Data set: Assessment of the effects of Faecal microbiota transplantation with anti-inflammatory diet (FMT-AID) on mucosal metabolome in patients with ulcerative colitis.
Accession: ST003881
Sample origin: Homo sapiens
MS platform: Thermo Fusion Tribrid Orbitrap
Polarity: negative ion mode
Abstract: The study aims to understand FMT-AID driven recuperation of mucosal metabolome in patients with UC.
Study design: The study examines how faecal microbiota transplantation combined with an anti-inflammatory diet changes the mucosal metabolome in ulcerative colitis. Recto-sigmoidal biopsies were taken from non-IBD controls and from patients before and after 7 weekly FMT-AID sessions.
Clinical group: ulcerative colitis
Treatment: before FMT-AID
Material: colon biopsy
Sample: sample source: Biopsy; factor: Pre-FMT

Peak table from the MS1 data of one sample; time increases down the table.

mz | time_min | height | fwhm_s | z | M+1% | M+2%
351.9048 | 7.39 | 6.1e3 | 44 | - | - | -
391.1989 | 7.42 | 4.7e4 | 9 | 1 | 16 | -
203.0925 | 7.42 | 1.9e4 | 11 | - | - | -
659.3049 | 7.42 | 1.5e4 | 7 | - | - | -
392.1652 | 7.42 | 1.4e4 | 7 | - | - | -
145.9416 | 7.42 | 8.9e3 | 78 | - | - | -
240.0338 | 7.42 | 8.3e3 | 18 | - | - | -
274.0757 | 7.42 | 8.0e3 | 57 | - | - | -
565.0480 | 7.42 | 8.0e3 | 44 | - | - | -
448.1464 | 7.42 | 7.6e3 | 34 | - | - | -
111.0450 | 7.42 | 7.3e3 | 28 | - | - | -
89.0258 | 7.45 | 1.7e4 | 21 | - | - | -
436.1730 | 7.45 | 1.3e4 | 11 | - | - | -
305.0183 | 7.45 | 9.9e3 | 64 | - | - | -
506.1895 | 7.45 | 9.5e3 | 11 | - | - | -
461.1666 | 7.45 | 8.8e3 | 7 | - | - | -
91.0128 | 7.48 | 4.4e4 | 11 | - | - | -
172.0978 | 7.48 | 4.1e4 | 16 | - | - | -
146.9232 | 7.48 | 3.9e4 | 28 | - | - | -
463.2201 | 7.48 | 2.4e4 | 7 | - | - | -
143.0712 | 7.48 | 1.7e4 | 303 | - | - | -
89.0259 | 7.48 | 1.1e4 | 16 | - | - | -
270.9710 | 7.48 | 1.1e4 | 121 | - | - | -
390.8745 | 7.48 | 9.5e3 | 140 | - | - | -
394.8914 | 7.48 | 6.5e3 | 21 | - | - | -
186.1135 | 7.51 | 8.0e4 | 11 | - | - | -
192.0666 | 7.51 | 4.4e4 | 12 | - | - | -
527.2150 | 7.51 | 3.6e4 | 7 | - | - | -
319.0590 | 7.51 | 2.0e4 | 5 | 1 | 31 | -
413.2772 | 7.51 | 2.0e4 | 7 | - | - | -
458.2622 | 7.51 | 8.2e3 | 7 | - | - | -
473.2256 | 7.54 | 3.3e4 | 7 | - | - | -
275.1039 | 7.54 | 3.3e4 | 12 | - | - | -
340.2244 | 7.54 | 3.0e4 | 9 | - | - | -
240.0515 | 7.54 | 8.1e3 | 9 | - | - | -
166.0145 | 7.54 | 7.8e3 | 20 | - | - | -
171.9863 | 7.54 | 6.3e3 | 9 | - | - | -
159.9793 | 7.54 | 6.2e3 | 9 | - | - | -
300.1931 | 7.57 | 6.2e4 | 9 | - | - | -
230.9559 | 7.57 | 6.0e4 | 256 | - | - | -
319.0956 | 7.57 | 5.4e4 | 11 | - | - | -
152.9784 | 7.57 | 3.1e4 | 299 | - | - | -
321.0920 | 7.57 | 1.8e4 | 18 | - | - | -
346.1145 | 7.57 | 1.7e4 | 14 | - | - | -
349.9068 | 7.57 | 1.3e4 | 153 | - | - | -
192.9934 | 7.57 | 1.1e4 | 130 | - | - | -
112.0232 | 7.57 | 1.0e4 | 222 | - | - | -
174.9515 | 7.57 | 9.5e3 | 52 | - | - | -
242.9760 | 7.57 | 8.6e3 | 75 | - | - | -
187.0612 | 7.57 | 5.7e3 | 11 | - | - | -
233.0432 | 7.60 | 4.4e4 | 9 | - | - | -
514.2995 | 7.60 | 3.2e4 | 7 | - | - | -
247.1188 | 7.60 | 2.0e4 | 9 | - | - | -
250.0334 | 7.60 | 1.9e4 | 7 | - | - | -
112.9989 | 7.60 | 1.6e4 | 32 | - | - | -
314.1148 | 7.60 | 1.6e4 | 9 | - | - | -
257.1032 | 7.60 | 1.1e4 | 11 | - | - | -
176.0717 | 7.60 | 1.1e4 | 16 | - | - | -
342.0597 | 7.60 | 9.5e3 | 165 | - | - | -
582.8810 | 7.60 | 7.4e3 | 30 | - | - | -
119.0501 | 7.60 | 7.3e3 | 12 | - | - | -
233.9470 | 7.60 | 6.7e3 | 16 | - | - | -
175.9594 | 7.63 | 4.1e4 | 322 | - | - | -
545.2733 | 7.63 | 3.7e4 | 7 | - | - | -
209.0456 | 7.63 | 3.4e4 | 9 | - | - | -
147.0450 | 7.63 | 2.1e4 | 18 | - | - | -
314.2087 | 7.63 | 1.9e4 | 28 | - | - | -
228.9940 | 7.63 | 1.2e4 | 57 | - | - | -
100.9258 | 7.63 | 6.5e3 | 9 | - | - | -
209.9269 | 7.63 | 6.1e3 | 21 | - | - | -
201.0769 | 7.63 | 4.9e3 | 12 | - | - | -
204.0666 | 7.66 | 8.6e4 | 11 | - | - | -
359.1251 | 7.66 | 4.8e4 | 9 | - | - | -
616.3315 | 7.66 | 3.4e4 | 11 | 1 | 28 | -
357.2146 | 7.66 | 1.4e4 | 12 | - | - | -
169.0506 | 7.66 | 8.1e3 | 55 | - | - | -
425.2773 | 7.66 | 7.5e3 | 7 | - | - | -
213.1133 | 7.66 | 7.1e3 | 12 | - | - | -
781.3474 | 7.68 | 6.0e4 | 7 | 2 | 77 | -
283.1189 | 7.68 | 5.7e4 | 16 | - | - | -
91.0130 | 7.68 | 4.0e4 | 21 | - | - | -
199.0976 | 7.68 | 3.9e4 | 14 | - | - | -
343.1401 | 7.68 | 1.9e4 | 7 | - | - | -
280.9383 | 7.68 | 1.8e4 | 126 | - | - | -
297.1346 | 7.68 | 1.3e4 | 7 | - | - | -
283.1552 | 7.68 | 1.0e4 | 11 | - | - | -
299.9244 | 7.68 | 1.0e4 | 139 | - | - | -
114.0559 | 7.68 | 7.8e3 | 98 | - | - | -
196.0615 | 7.68 | 6.4e3 | 60 | - | - | -
358.1986 | 7.71 | 3.6e4 | 9 | - | - | -
392.1829 | 7.71 | 3.2e4 | 7 | - | - | -
206.0823 | 7.71 | 2.9e4 | 11 | - | - | -
773.3818 | 7.71 | 1.3e4 | 9 | - | - | -
371.2302 | 7.71 | 9.2e3 | 12 | - | - | -
642.3475 | 7.71 | 8.4e3 | 7 | - | - | -
213.0765 | 7.71 | 6.8e3 | 21 | - | - | -
205.0870 | 7.71 | 5.8e3 | 14 | - | - | -
91.0990 | 7.71 | 5.6e3 | 36 | - | - | -
157.0505 | 7.74 | 5.0e4 | 25 | - | - | -
251.0538 | 7.74 | 4.9e4 | 7 | - | - | -
710.3525 | 7.74 | 4.3e4 | 7 | - | - | -
179.0349 | 7.74 | 3.2e4 | 132 | - | - | -
139.0763 | 7.74 | 3.0e4 | 7 | - | - | -
699.3690 | 7.74 | 2.1e4 | 7 | - | - | -
320.1353 | 7.74 | 1.8e4 | 11 | - | - | -
181.9917 | 7.74 | 1.4e4 | 75 | - | - | -
711.3216 | 7.74 | 9.8e3 | 7 | - | - | -
330.9209 | 7.74 | 6.1e3 | 18 | - | - | -
541.3722 | 7.77 | 3.7e4 | 7 | - | - | -
338.1724 | 7.77 | 2.8e4 | 9 | - | - | -
91.0134 | 7.77 | 2.4e4 | 14 | - | - | -
182.9886 | 7.77 | 2.1e4 | 53 | - | - | -
184.0979 | 7.77 | 2.0e4 | 20 | - | - | -
372.2142 | 7.77 | 1.7e4 | 11 | - | - | -
92.0076 | 7.77 | 1.3e4 | 211 | - | - | -
315.0699 | 7.77 | 1.2e4 | 16 | - | - | -
112.9878 | 7.77 | 1.0e4 | 37 | - | - | -
174.9605 | 7.77 | 8.9e3 | 34 | - | - | -
195.0639 | 7.80 | 7.8e4 | 9 | - | - | -
364.1880 | 7.80 | 6.6e4 | 9 | - | - | -
144.0454 | 7.80 | 5.0e4 | 25 | - | - | -
299.1138 | 7.80 | 3.3e4 | 9 | - | - | -
777.8830 | 7.80 | 2.2e4 | 7 | - | - | -
263.0515 | 7.80 | 2.2e4 | 7 | - | - | -
135.0450 | 7.80 | 1.9e4 | 204 | - | - | -
257.0345 | 7.80 | 1.7e4 | 7 | - | - | -
543.7706 | 7.80 | 1.4e4 | 7 | - | - | -
116.9313 | 7.80 | 9.2e3 | 32 | - | - | -
203.0866 | 7.80 | 8.0e3 | 30 | - | - | -
259.0102 | 7.80 | 7.1e3 | 18 | - | - | -
193.0870 | 7.80 | 6.3e3 | 18 | - | - | -
191.0561 | 7.80 | 5.8e3 | 36 | - | - | -
724.3258 | 7.83 | 7.3e4 | 7 | 2 | 61 | -
138.0195 | 7.83 | 7.1e4 | 14 | - | - | -
345.1193 | 7.83 | 5.4e4 | 7 | 1 | 16 | -
270.0961 | 7.83 | 2.3e4 | 7 | - | - | -
189.0768 | 7.83 | 2.1e4 | 20 | - | - | -
111.0814 | 7.83 | 1.4e4 | 7 | - | - | -
237.0617 | 7.83 | 1.3e4 | 425 | - | - | -
162.0488 | 7.83 | 1.2e4 | 430 | - | - | -
362.8753 | 7.83 | 6.2e3 | 16 | - | - | -
663.3364 | 7.86 | 2.5e4 | 5 | - | - | -
441.2357 | 7.86 | 1.6e4 | 12 | - | - | -
141.0556 | 7.86 | 1.1e4 | 380 | - | - | -
91.0129 | 7.89 | 4.8e4 | 12 | - | - | -
442.2673 | 7.89 | 3.8e4 | 9 | - | - | -
90.9945 | 7.89 | 2.9e4 | 11 | - | - | -
157.0869 | 7.89 | 1.9e4 | 64 | - | - | -
245.1032 | 7.89 | 1.1e4 | 36 | - | - | -
160.0437 | 7.89 | 9.9e3 | 284 | - | - | -
285.0982 | 7.89 | 8.1e3 | 21 | - | - | -
299.2593 | 7.89 | 6.8e3 | 14 | - | - | -
174.9813 | 7.89 | 6.1e3 | 9 | - | - | -
218.9723 | 7.89 | 5.9e3 | 18 | - | - | -
100.9354 | 7.89 | 5.8e3 | 14 | - | - | -
100.9445 | 7.89 | 5.5e3 | 7 | - | - | -
342.2400 | 7.92 | 2.6e4 | 18 | - | - | -
782.4901 | 7.92 | 2.2e4 | 7 | - | - | -
207.0146 | 7.92 | 2.1e4 | 18 | - | - | -
910.4902 | 7.92 | 1.9e4 | 7 | - | - | -
528.7109 | 7.92 | 9.6e3 | 14 | 2 | 71 | -
197.0431 | 7.92 | 5.9e3 | 21 | - | - | -
193.0718 | 7.92 | 5.2e3 | 20 | - | - | -
297.0363 | 7.95 | 1.4e4 | 105 | - | - | -
254.9391 | 7.95 | 1.4e4 | 94 | - | - | -
283.1189 | 7.95 | 1.2e4 | 9 | - | - | -
247.1189 | 7.95 | 1.1e4 | 7 | - | - | -
218.0823 | 7.95 | 8.0e3 | 18 | - | - | -
266.5380 | 7.95 | 7.7e3 | 30 | - | - | -
203.0925 | 7.95 | 6.6e3 | 12 | - | - | -
815.9221 | 7.98 | 6.0e4 | 7 | 2 | 70 | -
91.0128 | 7.98 | 4.2e4 | 7 | - | - | -
595.7533 | 7.98 | 3.0e4 | 7 | - | - | -
348.1301 | 7.98 | 2.0e4 | 7 | - | - | -
248.1141 | 7.98 | 1.9e4 | 7 | - | - | -
263.1138 | 7.98 | 1.8e4 | 11 | - | - | -
274.1120 | 7.98 | 1.3e4 | 7 | - | - | -
359.1350 | 7.98 | 1.1e4 | 7 | - | - | -
313.1295 | 7.98 | 1.0e4 | 11 | - | - | -
248.0929 | 7.98 | 9.8e3 | 14 | - | - | -
127.0035 | 7.98 | 6.6e3 | 21 | - | - | -
254.0495 | 8.01 | 1.1e4 | 14 | - | - | -
204.9812 | 8.01 | 7.9e3 | 78 | - | - | -
132.0746 | 8.01 | 6.8e3 | 23 | - | - | -
127.0763 | 8.04 | 5.8e4 | 16 | - | - | -
90.9939 | 8.04 | 4.7e4 | 37 | - | - | -
364.1252 | 8.04 | 3.3e4 | 219 | - | - | -
209.9901 | 8.04 | 2.8e4 | 124 | - | - | -
239.0538 | 8.04 | 2.8e4 | 20 | - | - | -
515.2836 | 8.04 | 2.2e4 | 7 | - | - | -
221.0820 | 8.04 | 2.1e4 | 11 | - | - | -
175.0975 | 8.04 | 1.8e4 | 28 | - | - | -
229.1083 | 8.04 | 1.2e4 | 55 | - | - | -
493.1467 | 8.04 | 1.0e4 | 23 | - | - | -
109.0293 | 8.04 | 9.7e3 | 39 | - | - | -
161.0818 | 8.04 | 9.0e3 | 60 | - | - | -
221.0933 | 8.04 | 8.4e3 | 14 | - | - | -
215.1290 | 8.04 | 7.1e3 | 11 | - | - | -
174.9305 | 8.04 | 6.2e3 | 32 | - | - | -
227.0926 | 8.07 | 6.9e4 | 11 | - | - | -
168.0302 | 8.07 | 3.3e4 | 16 | - | - | -
269.1033 | 8.07 | 2.7e4 | 12 | - | - | -
194.9059 | 8.07 | 2.6e4 | 128 | - | - | -
177.0556 | 8.07 | 1.9e4 | 14 | - | - | -
356.2558 | 8.07 | 1.7e4 | 14 | - | - | -
384.0474 | 8.07 | 1.5e4 | 7 | - | - | -
136.8916 | 8.07 | 1.1e4 | 87 | - | - | -
195.0511 | 8.10 | 1.3e4 | 126 | - | - | -
258.0985 | 8.10 | 7.9e3 | 11 | - | - | -
281.1032 | 8.10 | 5.1e3 | 12 | - | - | -
468.2466 | 8.13 | 4.9e4 | 9 | - | - | -
217.1082 | 8.13 | 3.0e4 | 14 | - | - | -
237.0770 | 8.13 | 8.3e3 | 25 | - | - | -
153.0556 | 8.13 | 6.5e3 | 11 | - | - | -
224.0024 | 8.13 | 5.7e3 | 20 | - | - | -
173.5384 | 8.16 | 4.3e4 | 7 | - | - | -
571.3464 | 8.16 | 2.7e4 | 7 | - | - | -
396.0515 | 8.16 | 2.0e4 | 11 | - | - | -
685.3530 | 8.16 | 1.7e4 | 7 | - | - | -
261.0153 | 8.16 | 1.5e4 | 9 | - | - | -
385.1506 | 8.16 | 1.2e4 | 9 | - | - | -
190.0510 | 8.16 | 1.0e4 | 14 | - | - | -
392.1830 | 8.16 | 8.7e3 | 14 | - | - | -
178.9573 | 8.16 | 7.2e3 | 14 | - | - | -
257.1032 | 8.16 | 6.8e3 | 18 | - | - | -
261.1345 | 8.19 | 6.8e4 | 9 | - | - | -
387.1662 | 8.19 | 6.4e4 | 11 | 1 | 18 | -
509.1965 | 8.19 | 4.8e4 | 11 | 1 | 35 | -
303.1388 | 8.19 | 3.9e4 | 9 | - | - | -
343.1520 | 8.19 | 3.0e4 | 9 | - | - | -
343.1272 | 8.19 | 2.4e4 | 9 | - | - | -
539.1820 | 8.19 | 2.0e4 | 20 | - | - | -
343.0694 | 8.19 | 1.9e4 | 9 | - | - | -
411.1276 | 8.19 | 1.2e4 | 7 | - | - | -
198.0408 | 8.19 | 1.1e4 | 76 | - | - | -
374.1757 | 8.19 | 1.0e4 | 7 | - | - | -
181.0506 | 8.19 | 9.9e3 | 48 | - | - | -
142.9750 | 8.19 | 5.2e3 | 14 | - | - | -
184.0437 | 8.22 | 4.2e4 | 20 | - | - | -
265.0719 | 8.22 | 9.0e3 | 11 | - | - | -
145.9416 | 8.22 | 7.3e3 | 21 | - | - | -
279.0422 | 8.25 | 4.2e4 | 20 | - | - | -
200.0928 | 8.25 | 3.9e4 | 23 | - | - | -
207.0147 | 8.25 | 1.4e4 | 43 | - | - | -
437.2408 | 8.25 | 1.3e4 | 7 | - | - | -
163.0611 | 8.25 | 1.2e4 | 48 | - | - | -
361.2234 | 8.25 | 1.0e4 | 11 | - | - | -
528.2676 | 8.25 | 8.9e3 | 9 | - | - | -
156.1029 | 8.25 | 8.5e3 | 9 | - | - | -
91.2350 | 8.25 | 8.5e3 | 37 | - | - | -
347.0297 | 8.25 | 8.0e3 | 7 | - | - | -
90.7729 | 8.25 | 7.8e3 | 37 | - | - | -
167.0713 | 8.25 | 5.7e3 | 16 | - | - | -
317.1144 | 8.28 | 5.0e4 | 18 | 1 | 17 | -
90.9940 | 8.28 | 4.3e4 | 16 | - | - | -
185.0010 | 8.28 | 2.0e4 | 7 | - | - | -
655.3677 | 8.28 | 1.9e4 | 7 | - | - | -
296.0325 | 8.28 | 1.6e4 | 21 | - | - | -
240.0569 | 8.28 | 8.7e3 | 36 | - | - | -
221.0303 | 8.28 | 7.2e3 | 12 | - | - | -
320.9533 | 8.28 | 6.3e3 | 7 | - | - | -
189.1132 | 8.31 | 3.6e4 | 14 | - | - | -
241.1083 | 8.31 | 2.8e4 | 11 | - | - | -
319.1301 | 8.31 | 2.7e4 | 11 | - | - | -
91.0011 | 8.31 | 2.5e4 | 11 | - | - | -
585.2715 | 8.31 | 2.1e4 | 7 | - | - | -
273.1248 | 8.31 | 1.4e4 | 14 | - | - | -
166.0145 | 8.31 | 1.1e4 | 23 | - | - | -
223.0613 | 8.31 | 7.8e3 | 21 | - | - | -
359.1349 | 8.34 | 6.4e4 | 7 | - | - | -
193.0506 | 8.34 | 5.9e4 | 14 | - | - | -
589.3035 | 8.34 | 3.8e4 | 5 | - | - | -
322.1145 | 8.34 | 3.2e4 | 208 | - | - | -
313.1295 | 8.34 | 2.9e4 | 7 | - | - | -
376.1338 | 8.34 | 2.4e4 | 9 | - | - | -
231.1239 | 8.34 | 2.2e4 | 12 | - | - | -
234.0773 | 8.34 | 1.9e4 | 20 | - | - | -
150.0018 | 8.34 | 1.9e4 | 11 | - | - | -
112.9987 | 8.34 | 1.6e4 | 23 | - | - | -
203.4987 | 8.34 | 1.2e4 | 96 | - | - | -
268.9548 | 8.34 | 1.2e4 | 78 | - | - | -
183.0047 | 8.34 | 1.1e4 | 18 | - | - | -
149.0607 | 8.34 | 1.1e4 | 7 | - | - | -
156.0301 | 8.34 | 7.1e3 | 23 | - | - | -
246.9365 | 8.34 | 6.7e3 | 25 | - | - | -
91.0130 | 8.37 | 4.5e4 | 18 | - | - | -
232.5611 | 8.37 | 3.5e4 | 102 | - | - | -
90.9947 | 8.37 | 2.6e4 | 14 | - | - | -
197.0819 | 8.37 | 2.5e4 | 12 | - | - | -
292.4624 | 8.37 | 1.0e4 | 124 | - | - | -
210.0408 | 8.37 | 9.7e3 | 39 | - | - | -
222.0773 | 8.37 | 8.7e3 | 27 | - | - | -
353.8960 | 8.37 | 7.1e3 | 12 | - | - | -
174.9604 | 8.37 | 6.5e3 | 12 | - | - | -
115.9229 | 8.37 | 6.5e3 | 7 | - | - | -
267.0440 | 8.40 | 4.5e4 | 112 | 2 | 25 | -
823.4366 | 8.40 | 3.6e4 | 7 | - | - | -
271.0502 | 8.40 | 3.0e4 | 7 | - | - | -
337.1230 | 8.40 | 2.4e4 | 9 | - | - | -
593.3350 | 8.40 | 2.1e4 | 7 | - | - | -
138.0276 | 8.40 | 1.5e4 | 41 | - | - | -
617.2945 | 8.40 | 1.4e4 | 7 | - | - | -
432.1811 | 8.40 | 1.4e4 | 9 | - | - | -
269.1508 | 8.40 | 1.1e4 | 7 | - | - | -
193.0718 | 8.40 | 8.9e3 | 9 | - | - | -
287.1503 | 8.40 | 8.4e3 | 12 | - | - | -
254.0130 | 8.40 | 5.8e3 | 11 | - | - | -
355.1037 | 8.43 | 3.7e4 | 20 | - | - | -
277.0672 | 8.43 | 3.0e4 | 7 | - | - | -
237.1134 | 8.43 | 2.4e4 | 9 | - | - | -
125.0970 | 8.43 | 2.2e4 | 7 | - | - | -
431.2288 | 8.43 | 1.5e4 | 11 | - | - | -
179.0713 | 8.43 | 1.1e4 | 75 | - | - | -
365.1819 | 8.43 | 1.1e4 | 9 | - | - | -
450.0556 | 8.46 | 5.6e4 | 7 | - | - | -
229.9968 | 8.46 | 5.5e4 | 7 | - | - | -
851.4087 | 8.46 | 4.2e4 | 7 | 2 | 117 | -
243.1239 | 8.46 | 3.6e4 | 12 | - | - | -
467.0456 | 8.46 | 2.7e4 | 7 | - | - | -
255.1140 | 8.46 | 1.2e4 | 16 | - | - | -
295.1189 | 8.46 | 9.9e3 | 11 | - | - | -
246.0624 | 8.46 | 9.1e3 | 39 | - | - | -
114.0195 | 8.46 | 7.8e3 | 21 | - | - | -
127.0035 | 8.46 | 6.2e3 | 11 | - | - | -
171.1026 | 8.48 | 7.8e4 | 11 | - | - | -
381.1070 | 8.48 | 3.3e4 | 9 | - | - | -
452.1499 | 8.48 | 1.9e4 | 12 | - | - | -
289.1295 | 8.48 | 1.8e4 | 7 | - | - | -
294.9539 | 8.48 | 1.8e4 | 124 | - | - | -
814.3843 | 8.48 | 1.3e4 | 7 | - | - | -
203.1289 | 8.48 | 1.2e4 | 28 | - | - | -
276.0008 | 8.48 | 9.6e3 | 53 | - | - | -
255.0874 | 8.48 | 7.5e3 | 11 | - | - | -
104.9288 | 8.48 | 7.4e3 | 27 | - | - | -
211.0976 | 8.51 | 2.8e4 | 23 | - | - | -
231.0515 | 8.51 | 2.5e4 | 84 | - | - | -
252.0879 | 8.51 | 2.1e4 | 9 | - | - | -
375.1201 | 8.51 | 2.1e4 | 11 | - | - | -
331.1301 | 8.51 | 1.9e4 | 14 | - | - | -
245.1396 | 8.51 | 1.3e4 | 21 | - | - | -
406.1357 | 8.51 | 1.3e4 | 181 | - | - | -
130.9288 | 8.51 | 1.0e4 | 37 | - | - | -
259.1189 | 8.51 | 9.3e3 | 11 | - | - | -
251.0309 | 8.51 | 8.7e3 | 57 | - | - | -
162.0560 | 8.54 | 3.0e4 | 11 | - | - | -
772.3379 | 8.54 | 2.2e4 | 20 | - | - | -
204.9566 | 8.54 | 1.8e4 | 114 | - | - | -
139.0399 | 8.54 | 7.9e3 | 36 | - | - | -
174.9515 | 8.54 | 7.3e3 | 34 | - | - | -
455.0977 | 8.54 | 6.6e3 | 44 | - | - | -
154.9961 | 8.54 | 5.9e3 | 27 | - | - | -
694.1736 | 8.57 | 6.3e4 | 7 | - | - | -
266.0362 | 8.57 | 3.4e4 | 101 | - | - | -
89.0254 | 8.57 | 1.3e4 | 43 | - | - | -
100.9347 | 8.57 | 1.1e4 | 28 | - | - | -
299.0531 | 8.57 | 1.0e4 | 9 | - | - | -
259.0102 | 8.57 | 6.7e3 | 20 | - | - | -
214.1449 | 8.60 | 6.1e4 | 7 | - | - | -
185.0819 | 8.60 | 3.8e4 | 50 | - | - | -
286.0948 | 8.60 | 3.6e4 | 11 | - | - | -
317.1509 | 8.60 | 3.2e4 | 20 | - | - | -
360.2394 | 8.60 | 2.9e4 | 9 | - | - | -
185.0383 | 8.60 | 2.0e4 | 91 | - | - | -
275.1502 | 8.60 | 1.2e4 | 9 | - | - | -
167.0713 | 8.60 | 1.1e4 | 30 | - | - | -
205.0871 | 8.60 | 1.0e4 | 43 | - | - | -
362.8754 | 8.60 | 8.8e3 | 48 | - | - | -
171.9469 | 8.60 | 8.2e3 | 46 | - | - | -
134.9217 | 8.60 | 6.7e3 | 12 | - | - | -
255.0334 | 8.60 | 6.6e3 | 9 | - | - | -
617.7376 | 8.60 | 6.5e3 | 14 | - | - | -
199.0976 | 8.63 | 4.3e4 | 16 | - | - | -
91.0130 | 8.63 | 4.0e4 | 21 | - | - | -
716.3633 | 8.63 | 2.5e4 | 7 | - | - | -
243.0334 | 8.63 | 1.8e4 | 84 | - | - | -
478.0020 | 8.63 | 1.8e4 | 11 | - | - | -
112.9988 | 8.63 | 1.6e4 | 32 | - | - | -
258.0205 | 8.63 | 1.3e4 | 117 | - | - | -
311.9345 | 8.63 | 9.9e3 | 57 | - | - | -
183.0662 | 8.63 | 8.7e3 | 16 | - | - | -
139.0035 | 8.63 | 7.8e3 | 11 | - | - | -
307.8906 | 8.63 | 7.6e3 | 21 | - | - | -
222.9503 | 8.63 | 7.1e3 | 30 | - | - | -
173.1183 | 8.66 | 5.4e4 | 9 | - | - | -
319.1665 | 8.66 | 2.8e4 | 20 | - | - | -
244.9717 | 8.66 | 2.0e4 | 105 | - | - | -
155.0713 | 8.66 | 2.0e4 | 23 | - | - | -
322.8869 | 8.66 | 1.8e4 | 187 | - | - | -
260.9023 | 8.66 | 1.4e4 | 103 | - | - | -
368.8897 | 8.66 | 1.1e4 | 66 | - | - | -
103.0035 | 8.66 | 9.8e3 | 308 | - | - | -
273.1346 | 8.66 | 9.8e3 | 62 | - | - | -
251.1291 | 8.66 | 9.6e3 | 11 | - | - | -
266.5379 | 8.66 | 8.5e3 | 23 | - | - | -
187.0612 | 8.66 | 8.1e3 | 16 | - | - | -
152.0352 | 8.69 | 5.6e4 | 34 | - | - | -
202.9970 | 8.69 | 5.1e4 | 112 | - | - | -
361.1229 | 8.69 | 1.5e4 | 18 | - | - | -
313.1147 | 8.69 | 1.3e4 | 7 | - | - | -
329.1145 | 8.69 | 1.2e4 | 23 | - | - | -
